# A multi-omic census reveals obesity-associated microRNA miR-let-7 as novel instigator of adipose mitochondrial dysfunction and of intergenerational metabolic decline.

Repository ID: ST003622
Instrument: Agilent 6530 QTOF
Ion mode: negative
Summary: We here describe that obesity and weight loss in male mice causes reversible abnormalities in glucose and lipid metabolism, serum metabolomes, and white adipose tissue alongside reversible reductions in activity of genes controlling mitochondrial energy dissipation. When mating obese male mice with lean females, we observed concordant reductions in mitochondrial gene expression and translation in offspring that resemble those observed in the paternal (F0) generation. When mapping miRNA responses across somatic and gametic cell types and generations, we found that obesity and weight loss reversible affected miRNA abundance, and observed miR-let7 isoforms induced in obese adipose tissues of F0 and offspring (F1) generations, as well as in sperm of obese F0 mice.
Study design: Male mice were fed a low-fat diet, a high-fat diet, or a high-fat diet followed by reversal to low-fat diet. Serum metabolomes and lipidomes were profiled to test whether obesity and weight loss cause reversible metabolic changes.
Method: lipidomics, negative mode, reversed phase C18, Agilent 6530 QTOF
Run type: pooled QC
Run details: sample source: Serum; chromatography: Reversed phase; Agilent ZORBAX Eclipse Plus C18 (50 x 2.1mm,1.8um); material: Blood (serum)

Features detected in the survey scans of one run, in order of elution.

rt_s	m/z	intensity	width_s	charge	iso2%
322	866.591	5.7e4	7	1	-
322	762.507	1.0e5	5	1	12
322	554.514	2.7e3	6	1	-
322	844.512	1.3e4	2	1	18
322	948.593	5.6e3	8	1	24
322	614.535	4.7e3	6	-	-
323	738.507	4.1e4	5	1	-
323	821.516	3.2e3	6	-	-
324	845.592	4.0e3	5	-	-
324	820.514	6.2e3	5	-	-
324	843.594	4.1e4	12	-	-
324	582.510	2.5e3	5	-	-
325	924.593	8.0e3	13	1	23
325	156.997	2.6e3	20	-	-
327	387.026	2.9e3	9	1	-
327	830.590	7.2e3	6	1	-
327	637.468	3.3e3	5	1	-
330	822.546	3.0e3	2	-	-
330	740.522	1.9e4	6	1	14
331	1578.167	3.5e3	6	-	-
331	744.554	4.2e3	8	-	-
331	854.590	3.6e3	11	-	-
331	848.592	3.5e3	6	1	-
331	878.598	3.0e3	7	1	-
332	818.592	2.3e5	7	1	13
332	788.523	2.8e4	5	1	16
332	872.563	3.5e3	7	1	25
332	1579.171	3.3e3	6	1	24
332	900.594	1.6e4	10	1	18
332	824.580	2.6e3	7	1	-
333	764.523	5.8e4	5	1	13
333	846.527	7.2e3	6	1	-
335	982.597	3.7e3	14	-	-
336	239.091	2.6e3	1	-	-
336	313.078	3.7e3	6	1	18
336	239.059	3.3e3	5	-	-
337	826.595	4.9e3	7	1	-
337	786.608	2.5e3	6	-	-
338	381.009	3.2e3	14	1	-
338	353.342	2.5e3	10	-	-
